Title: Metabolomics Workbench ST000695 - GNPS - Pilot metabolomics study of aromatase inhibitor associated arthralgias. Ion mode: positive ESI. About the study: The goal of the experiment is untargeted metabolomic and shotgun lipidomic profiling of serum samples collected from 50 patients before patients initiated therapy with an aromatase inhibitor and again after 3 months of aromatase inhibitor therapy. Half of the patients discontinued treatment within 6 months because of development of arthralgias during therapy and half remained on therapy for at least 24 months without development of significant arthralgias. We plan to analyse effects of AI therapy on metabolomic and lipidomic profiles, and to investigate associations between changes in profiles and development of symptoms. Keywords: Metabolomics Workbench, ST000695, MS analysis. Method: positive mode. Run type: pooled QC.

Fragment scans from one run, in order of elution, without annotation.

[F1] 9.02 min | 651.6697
633.636 = 999
615.624 = 96
603.624 = 27
283.280 = 25
282.279 = 36
265.272 = 197
264.268 = 256
253.272 = 19
252.269 = 23

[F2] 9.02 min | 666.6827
666.676 = 999
649.374 = 29
649.286 = 20
648.674 = 20
648.647 = 414
631.564 = 19
630.646 = 19
621.333 = 29
621.308 = 53
575.502 = 46
369.368 = 30
369.345 = 122
337.265 = 32
311.296 = 51
282.293 = 13
282.277 = 19
279.288 = 26
278.290 = 38
266.278 = 19
265.269 = 75
264.268 = 94
59.063 = 82

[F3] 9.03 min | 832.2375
832.237 = 999
829.560 = 7
815.211 = 20
577.125 = 34
503.106 = 76
489.054 = 10
429.088 = 76
415.037 = 50
400.986 = 16
369.122 = 8
359.026 = 7
355.070 = 437
341.018 = 50
326.966 = 12
299.061 = 19
295.103 = 15
281.052 = 130
266.999 = 21
221.085 = 75
207.032 = 13
147.066 = 13

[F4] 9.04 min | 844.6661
844.677 = 999
841.986 = 8
827.666 = 9
786.669 = 7
786.599 = 465
785.566 = 9
785.520 = 11
784.557 = 8
703.660 = 7
650.639 = 10
632.622 = 26
355.064 = 7
195.036 = 586
185.076 = 8
184.074 = 174
134.979 = 7
116.968 = 25

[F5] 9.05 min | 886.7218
869.748 = 38
869.714 = 139
851.730 = 92
851.699 = 152
828.704 = 34
828.682 = 122
826.671 = 61
826.646 = 38
804.537 = 36
724.720 = 107
706.694 = 64
615.489 = 80
599.500 = 494
591.495 = 82
589.481 = 999
587.454 = 63
577.510 = 35
575.514 = 34
573.488 = 101
253.089 = 99
237.083 = 202
195.036 = 106

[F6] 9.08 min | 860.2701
860.268 = 999
843.711 = 54
843.680 = 15
836.694 = 19
825.705 = 21
800.558 = 17
601.521 = 74
591.492 = 10
589.485 = 104
587.479 = 42
587.450 = 28
575.497 = 62
573.490 = 83
565.489 = 17
563.467 = 157
561.470 = 19
561.447 = 24
549.489 = 14
547.471 = 36
196.036 = 14
195.036 = 120
184.073 = 14

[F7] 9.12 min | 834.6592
817.680 = 961
817.219 = 209
651.536 = 506
623.499 = 256
589.478 = 468
577.522 = 382
575.507 = 424
563.480 = 400
561.450 = 738
549.493 = 349
535.440 = 359
489.391 = 194
431.085 = 202
417.042 = 202
357.072 = 999
356.072 = 699
355.071 = 874
341.018 = 216
283.048 = 237
281.051 = 528
221.083 = 373
184.074 = 912

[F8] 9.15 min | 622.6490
622.647 = 999
620.648 = 7
605.611 = 21
604.637 = 289
354.373 = 66
340.356 = 13
325.312 = 8
321.274 = 7
300.325 = 5
286.311 = 28
282.315 = 34
268.299 = 187

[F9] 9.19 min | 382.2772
382.274 = 999
365.292 = 179
364.203 = 602
347.245 = 196
347.233 = 174
321.874 = 126
289.201 = 119
289.186 = 159
239.005 = 72
231.162 = 213
208.878 = 34
157.124 = 29
149.026 = 57
145.087 = 84
115.073 = 389
101.059 = 129
97.065 = 23
87.048 = 265
59.053 = 99
57.040 = 141

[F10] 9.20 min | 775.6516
775.648 = 999
773.222 = 11
766.983 = 11
757.734 = 56
717.574 = 22
715.485 = 43
715.439 = 76
574.471 = 19
572.466 = 39
495.495 = 18
469.361 = 26
195.040 = 11
184.073 = 58
59.063 = 95

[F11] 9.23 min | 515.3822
515.384 = 999
238.999 = 69
237.089 = 69
195.035 = 267
134.973 = 17
100.112 = 22
59.063 = 221

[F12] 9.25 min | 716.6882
716.691 = 999
714.396 = 6
640.629 = 28
360.350 = 13
59.064 = 292

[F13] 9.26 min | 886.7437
886.744 = 999
883.902 = 8
869.720 = 470
851.718 = 24
641.638 = 6
615.498 = 21
615.469 = 10
613.481 = 211
601.517 = 93
599.499 = 89
591.495 = 62
589.479 = 256
587.467 = 148
575.503 = 121
573.487 = 18
571.478 = 7
567.433 = 15
565.476 = 35
549.498 = 7
541.424 = 10
313.280 = 6
277.216 = 44

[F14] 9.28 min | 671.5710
636.600 = 249
369.352 = 999
367.335 = 112
360.340 = 21
342.307 = 10
313.276 = 74
303.247 = 29
303.225 = 78
273.258 = 28
261.269 = 18
197.042 = 16
189.160 = 38
175.144 = 29
163.145 = 14
149.139 = 27
147.119 = 41
109.103 = 17

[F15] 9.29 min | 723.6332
723.637 = 999
706.499 = 133
705.720 = 12
705.684 = 35
688.488 = 82
660.660 = 143
465.396 = 38
424.348 = 69
195.034 = 12
59.063 = 131

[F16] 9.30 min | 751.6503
751.652 = 999
733.743 = 37
710.392 = 165
691.357 = 36
195.038 = 19
59.063 = 130

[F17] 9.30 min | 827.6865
827.687 = 999
824.997 = 40
810.683 = 8
792.670 = 24
769.638 = 8
769.597 = 16
767.586 = 125
681.651 = 15
552.504 = 26
538.479 = 49
537.497 = 26
195.038 = 20
184.073 = 108
170.124 = 7
59.063 = 31

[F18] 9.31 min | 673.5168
655.662 = 19
642.639 = 58
639.628 = 32
638.617 = 999
636.564 = 51
479.306 = 28
358.338 = 195
237.076 = 12

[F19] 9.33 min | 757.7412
757.741 = 999
755.287 = 13
697.585 = 283
696.591 = 16
696.576 = 16
637.527 = 8
634.543 = 8
563.516 = 8
416.312 = 10
398.295 = 25
356.261 = 38
355.253 = 25
338.247 = 100
337.242 = 116
195.040 = 9
184.075 = 62
100.113 = 304
83.087 = 27

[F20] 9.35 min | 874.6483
874.648 = 874
857.757 = 13
680.617 = 999
601.522 = 14
577.486 = 17
575.488 = 22
575.453 = 11
217.018 = 444
195.036 = 12
184.074 = 10

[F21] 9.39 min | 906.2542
906.256 = 999
903.345 = 10
889.229 = 22
651.144 = 12
577.125 = 11
503.107 = 31
489.055 = 11
429.089 = 330
415.036 = 22
400.984 = 12
369.122 = 10
359.029 = 10
355.071 = 232
341.018 = 84
299.062 = 9
295.103 = 22
281.051 = 68
266.999 = 12
225.043 = 5
221.085 = 59
207.032 = 14
147.066 = 9

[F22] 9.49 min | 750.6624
750.656 = 999
733.627 = 28
732.724 = 88
715.657 = 30
709.365 = 24
577.520 = 38
575.502 = 79
563.510 = 42
561.486 = 44
549.481 = 83
535.472 = 38
533.462 = 43
521.458 = 35
507.439 = 56
505.427 = 32
493.429 = 84
491.412 = 69
479.412 = 108
477.390 = 109
453.395 = 94
451.381 = 60
451.367 = 24

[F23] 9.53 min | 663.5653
663.559 = 999
607.387 = 157
551.331 = 71
543.120 = 16
495.260 = 134
439.210 = 106
383.134 = 20
369.352 = 998
295.227 = 287
294.217 = 29
277.212 = 41
257.230 = 22
233.224 = 15
215.180 = 15
203.184 = 14
195.038 = 19
193.194 = 19
189.162 = 23
179.148 = 14
175.147 = 31
147.120 = 60
135.114 = 25

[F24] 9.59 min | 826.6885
826.686 = 999
809.657 = 51
808.753 = 74
808.725 = 36
744.628 = 23
744.607 = 31
625.520 = 95
599.495 = 17
597.485 = 19
587.507 = 30
575.500 = 24
569.452 = 19
546.519 = 39
544.503 = 19
529.429 = 24
527.405 = 29
507.448 = 28
505.423 = 104
481.418 = 24
287.236 = 17
264.272 = 20
184.074 = 22

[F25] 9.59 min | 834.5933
834.600 = 586
817.698 = 60
817.642 = 15
816.759 = 34
776.655 = 25
775.535 = 19
775.501 = 16
651.612 = 18
603.534 = 468
589.489 = 20
577.511 = 37
575.499 = 999
561.451 = 14
551.495 = 13
549.488 = 65
547.467 = 134
537.449 = 24
535.432 = 24
521.459 = 31
221.084 = 14
195.036 = 25
184.075 = 62

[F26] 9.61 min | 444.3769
444.378 = 999
427.383 = 281
427.340 = 120
409.292 = 118
384.220 = 171
384.195 = 114
347.320 = 36
250.176 = 230
139.114 = 137
59.073 = 75
59.063 = 287

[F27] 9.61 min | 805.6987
805.700 = 999
803.121 = 7
622.488 = 8
575.499 = 8
549.380 = 6
59.063 = 122

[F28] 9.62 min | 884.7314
884.731 = 999
869.695 = 9
867.700 = 212
849.712 = 14
849.669 = 9
625.516 = 43
613.482 = 14
611.459 = 25
601.519 = 34
599.503 = 20
597.484 = 14
587.470 = 19
577.519 = 20
575.502 = 578
573.486 = 401
571.471 = 15
563.463 = 12
549.484 = 25
339.288 = 10
337.275 = 16
313.274 = 13
184.074 = 10

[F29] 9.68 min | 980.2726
980.274 = 999
963.253 = 25
503.107 = 133
489.054 = 6
429.089 = 171
415.037 = 32
400.985 = 6
369.120 = 13
359.030 = 9
355.070 = 117
341.018 = 53
326.965 = 5
299.062 = 14
295.103 = 19
281.051 = 100
266.998 = 7
221.085 = 45
207.033 = 11
147.066 = 8

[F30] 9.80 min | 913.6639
896.733 = 284
878.743 = 13
616.500 = 21
615.500 = 17
614.480 = 37
613.484 = 14
604.533 = 22
602.519 = 999
601.515 = 508
600.506 = 61
599.499 = 27

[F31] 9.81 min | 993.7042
990.576 = 37
976.744 = 196
696.505 = 123
695.499 = 48
672.503 = 46
671.510 = 37
648.501 = 999
647.502 = 503
623.503 = 25
337.273 = 37
293.222 = 26
195.036 = 396
116.969 = 26

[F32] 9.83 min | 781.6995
781.698 = 999
778.284 = 6
764.646 = 18
746.614 = 35
722.490 = 27
722.450 = 6
598.488 = 11
597.492 = 7
580.523 = 13
579.510 = 10
577.523 = 6
549.493 = 43
536.484 = 8
524.479 = 8
523.476 = 13
521.465 = 16
521.444 = 15
495.433 = 21
493.427 = 27
467.410 = 25
184.072 = 11
59.063 = 114

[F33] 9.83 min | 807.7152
807.716 = 999
562.486 = 6
184.072 = 13
59.063 = 156

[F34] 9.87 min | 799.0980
799.104 = 118
605.075 = 236
603.530 = 18
587.071 = 48
587.047 = 23
576.501 = 41
575.499 = 122
570.455 = 38
549.486 = 68
548.503 = 40
547.468 = 164
544.432 = 29
543.428 = 17
521.455 = 159
519.447 = 83
495.438 = 108
493.448 = 22
493.424 = 102
411.047 = 999
217.018 = 542
184.076 = 17

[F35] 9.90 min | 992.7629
992.762 = 999
989.548 = 7
975.749 = 51
939.646 = 7
798.663 = 203
797.668 = 42
695.529 = 8
695.489 = 16
673.516 = 10
671.499 = 78
649.512 = 11
647.502 = 149
645.497 = 7
645.483 = 7
575.518 = 12
411.053 = 9
385.281 = 18
361.276 = 8
337.279 = 12
293.240 = 11
269.229 = 11

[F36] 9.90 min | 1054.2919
1054.290 = 999
1050.906 = 11
1037.266 = 50
799.175 = 7
577.123 = 37
503.107 = 130
489.053 = 8
429.089 = 152
415.036 = 37
400.984 = 8
369.122 = 20
359.028 = 6
355.070 = 266
341.018 = 48
326.966 = 6
299.062 = 16
295.103 = 32
281.052 = 111
267.000 = 10
221.085 = 67
207.033 = 14
147.066 = 10

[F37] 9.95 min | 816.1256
799.746 = 100
799.683 = 151
798.750 = 75
758.585 = 73
758.561 = 454
603.531 = 98
577.516 = 754
575.507 = 341
551.510 = 146
549.503 = 291
547.486 = 62
545.450 = 114
543.444 = 145
521.448 = 122
518.524 = 81
517.419 = 71
233.188 = 54
232.994 = 68
205.158 = 76
185.073 = 54
184.074 = 999
131.087 = 41

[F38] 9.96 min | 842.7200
842.719 = 999
825.692 = 98
807.673 = 13
603.533 = 84
601.514 = 23
599.500 = 28
597.482 = 47
577.516 = 50
575.502 = 244
573.488 = 25
571.467 = 44
569.454 = 118
549.486 = 22
547.468 = 40
545.453 = 63
543.436 = 45
523.469 = 133
521.452 = 81
495.435 = 18
313.273 = 20
285.233 = 18
233.189 = 12

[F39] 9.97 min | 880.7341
880.722 = 999
863.687 = 240
862.793 = 37
831.649 = 17
781.617 = 12
671.504 = 11
625.508 = 17
623.500 = 24
621.481 = 18
609.496 = 10
561.486 = 34
559.467 = 25
535.472 = 79
263.128 = 11
251.128 = 10
237.114 = 21
203.179 = 13
197.081 = 218
189.163 = 10
177.164 = 12
149.134 = 13
135.119 = 13

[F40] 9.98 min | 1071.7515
1071.747 = 984
1068.299 = 10
981.786 = 15
888.802 = 14
877.690 = 31
849.675 = 28
844.723 = 28
664.456 = 12
279.100 = 11
195.035 = 999
134.976 = 20
116.968 = 54

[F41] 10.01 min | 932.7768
915.745 = 239
915.701 = 54
914.826 = 152
850.696 = 999
849.709 = 27
649.515 = 40
647.504 = 196
637.519 = 56
635.506 = 176
633.480 = 26
623.500 = 50
613.516 = 47
611.504 = 108
610.584 = 49
601.519 = 44
599.494 = 125
587.501 = 573
585.498 = 36
577.516 = 175
573.479 = 56
337.272 = 55

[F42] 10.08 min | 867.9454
851.717 = 427
850.748 = 759
623.500 = 226
611.881 = 229
611.870 = 388
607.553 = 191
595.465 = 273
594.501 = 294
593.502 = 210
580.531 = 757
579.548 = 300
579.522 = 642
578.532 = 228
578.507 = 419
565.824 = 256
564.804 = 562
563.792 = 746
550.484 = 182
548.486 = 272
547.475 = 231
523.474 = 999
227.188 = 253

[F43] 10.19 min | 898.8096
895.890 = 54
881.750 = 737
863.740 = 63
627.526 = 89
626.521 = 67
625.510 = 327
624.507 = 251
623.505 = 59
603.524 = 167
602.521 = 130
601.511 = 424
600.506 = 335
599.498 = 289
598.491 = 162
579.524 = 69
578.520 = 85
577.511 = 992
576.507 = 999
575.503 = 351
313.273 = 54
288.241 = 66
287.238 = 67

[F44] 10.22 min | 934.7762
934.782 = 999
931.790 = 7
917.755 = 56
916.845 = 118
852.709 = 94
649.519 = 28
647.505 = 25
637.519 = 34
635.508 = 26
615.535 = 9
613.520 = 23
612.604 = 20
606.616 = 6
601.521 = 9
589.516 = 198
587.502 = 26
575.500 = 13
339.290 = 8
311.238 = 10
293.224 = 7
264.271 = 16
80.052 = 8

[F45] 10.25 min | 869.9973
853.734 = 229
851.766 = 76
851.701 = 999
811.656 = 298
811.598 = 167
603.531 = 289
597.495 = 192
597.462 = 192
595.481 = 127
575.516 = 302
575.488 = 219
573.500 = 219
573.478 = 188
551.514 = 153
551.487 = 169
549.479 = 446
548.479 = 138
524.476 = 120
523.452 = 374
313.284 = 116
135.117 = 46

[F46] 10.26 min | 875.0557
871.962 = 48
857.748 = 700
839.738 = 84
605.537 = 17
603.524 = 299
602.521 = 236
601.509 = 849
600.505 = 699
599.502 = 200
579.524 = 146
578.520 = 148
577.507 = 999
576.504 = 925
575.498 = 639
574.490 = 328
573.487 = 92
338.277 = 17
314.278 = 17
264.241 = 32
263.237 = 42
262.226 = 17
261.221 = 20

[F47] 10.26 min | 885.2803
885.291 = 999
868.749 = 172
867.834 = 255
867.751 = 151
866.822 = 486
613.885 = 132
612.888 = 185
603.523 = 196
601.508 = 443
600.509 = 380
599.502 = 217
589.514 = 219
588.508 = 191
587.501 = 233
581.839 = 298
580.825 = 553
577.508 = 429
576.505 = 420
575.500 = 387
574.488 = 168
564.504 = 238
563.505 = 431

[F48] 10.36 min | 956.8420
956.849 = 999
939.900 = 48
939.836 = 57
939.798 = 214
939.752 = 62
921.800 = 32
911.864 = 54
885.801 = 33
881.749 = 60
822.765 = 75
762.603 = 75
762.572 = 40
761.592 = 43
627.543 = 28
604.522 = 50
603.535 = 193
599.526 = 49
577.517 = 66
575.506 = 126
550.492 = 74
549.493 = 88
100.114 = 46

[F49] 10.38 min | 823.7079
821.105 = 26
806.731 = 42
606.552 = 21
580.539 = 10
578.522 = 715
577.519 = 367
552.507 = 394
551.502 = 201
550.490 = 999
549.487 = 713
548.727 = 11
524.475 = 739
523.472 = 535
522.459 = 43
521.456 = 24
313.273 = 12
265.253 = 15
239.237 = 20
211.206 = 14

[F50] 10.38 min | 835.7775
590.518 = 90
578.522 = 999
577.514 = 406
576.505 = 641
575.496 = 252
564.506 = 499
563.497 = 203
562.491 = 880
561.484 = 425
552.507 = 194
551.496 = 71
550.494 = 601
549.489 = 424
548.474 = 88
538.491 = 487
537.484 = 330
536.470 = 597
535.469 = 337
524.478 = 330
523.474 = 180
340.292 = 67
313.274 = 77

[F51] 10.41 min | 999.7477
999.757 = 775
982.741 = 15
982.692 = 84
939.791 = 19
939.741 = 60
853.733 = 28
853.708 = 23
654.554 = 36
653.550 = 12
652.554 = 36
652.521 = 16
651.532 = 18
625.489 = 12
602.519 = 27
601.525 = 33
577.511 = 17
575.509 = 72
195.037 = 999
143.117 = 37
134.979 = 13
116.966 = 45

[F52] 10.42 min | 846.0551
828.826 = 383
828.804 = 85
787.590 = 83
601.500 = 145
578.511 = 107
575.506 = 319
573.491 = 319
573.450 = 142
551.490 = 69
549.490 = 607
548.469 = 104
547.483 = 156
547.474 = 277
546.563 = 277
369.351 = 999
184.083 = 20
161.134 = 66

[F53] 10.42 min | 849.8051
847.047 = 49
832.746 = 92
814.737 = 19
604.537 = 266
603.533 = 104
578.520 = 579
577.517 = 355
576.504 = 999
575.501 = 721
574.652 = 18
552.505 = 599
551.502 = 418
550.489 = 729
549.486 = 549
548.475 = 32
547.470 = 18
314.277 = 17
313.273 = 30
265.252 = 19
263.237 = 26
240.240 = 12
239.237 = 27

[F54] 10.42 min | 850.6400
848.043 = 26
833.748 = 52
815.740 = 13
605.541 = 124
604.536 = 101
603.536 = 22
579.525 = 346
578.521 = 320
577.509 = 999
576.506 = 895
575.503 = 269
553.509 = 367
552.506 = 395
551.496 = 619
550.491 = 541
549.486 = 183
548.477 = 14
314.276 = 13
313.273 = 13
265.251 = 11
263.239 = 12
239.238 = 15

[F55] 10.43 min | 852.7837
852.782 = 999
850.058 = 7
835.748 = 12
607.549 = 16
606.545 = 22
605.544 = 12
604.538 = 6
581.530 = 30
580.526 = 60
579.517 = 193
578.513 = 223
577.509 = 144
576.506 = 71
575.522 = 5
575.499 = 12
555.513 = 40
554.511 = 70
553.504 = 116
552.498 = 130
551.496 = 83
550.488 = 38
549.494 = 9

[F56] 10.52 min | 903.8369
900.907 = 38
886.782 = 407
868.772 = 48
630.543 = 104
629.540 = 100
628.538 = 39
627.534 = 21
608.560 = 21
607.554 = 32
606.543 = 483
605.540 = 607
604.531 = 984
603.525 = 999
602.520 = 573
601.512 = 257
600.506 = 65
599.503 = 28
580.528 = 47
579.524 = 69
578.518 = 71
577.513 = 49
59.063 = 45

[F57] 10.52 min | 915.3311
915.333 = 999
912.382 = 6
896.869 = 7
614.889 = 12
613.889 = 86
612.885 = 227
611.879 = 390
610.872 = 370
609.871 = 33
59.063 = 25

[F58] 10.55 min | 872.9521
869.940 = 27
867.781 = 30
867.749 = 38
867.711 = 25
855.740 = 254
837.755 = 24
837.719 = 26
608.602 = 37
603.538 = 29
601.518 = 234
599.504 = 693
577.512 = 186
576.503 = 24
575.503 = 999
573.486 = 347
551.502 = 109
549.484 = 21
313.274 = 24
263.237 = 22
261.219 = 44
233.191 = 23

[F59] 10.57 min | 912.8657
905.749 = 52
895.770 = 257
894.857 = 807
639.536 = 75
632.634 = 474
630.617 = 229
627.535 = 83
625.516 = 233
615.533 = 107
614.623 = 149
613.520 = 251
611.501 = 64
610.874 = 56
609.864 = 69
608.860 = 76
599.501 = 93
591.531 = 999
589.516 = 76
565.517 = 115
287.237 = 92
269.225 = 56
264.269 = 155

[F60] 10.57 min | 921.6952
904.811 = 119
904.753 = 166
904.354 = 348
886.867 = 227
665.652 = 149
635.953 = 169
616.903 = 878
615.899 = 999
614.892 = 622
613.891 = 218
606.546 = 259
605.548 = 242
604.532 = 139
578.521 = 694
577.518 = 456
576.519 = 169
576.500 = 205
551.499 = 151
88.078 = 266

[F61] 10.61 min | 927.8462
910.791 = 652
892.777 = 54
654.551 = 284
653.553 = 107
630.553 = 90
628.537 = 662
627.532 = 329
626.520 = 407
625.516 = 189
606.553 = 999
605.550 = 519
604.536 = 368
603.533 = 203
578.521 = 235
577.518 = 144
341.307 = 66
340.294 = 52
339.289 = 88
288.241 = 52
287.238 = 98
269.228 = 62
203.181 = 72

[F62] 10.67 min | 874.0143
856.841 = 406
856.776 = 114
856.733 = 280
815.689 = 118
603.536 = 207
602.524 = 197
601.515 = 677
600.593 = 113
600.505 = 558
599.496 = 302
578.526 = 216
577.515 = 411
576.594 = 107
576.503 = 998
575.498 = 999
574.590 = 993
574.481 = 261
573.483 = 139
552.496 = 52
263.237 = 68
261.216 = 58
252.267 = 161

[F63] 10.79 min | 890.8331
887.952 = 13
873.787 = 32
617.549 = 174
605.549 = 65
603.534 = 557
593.548 = 62
591.533 = 999
589.517 = 121
577.518 = 145
575.502 = 13
265.253 = 15
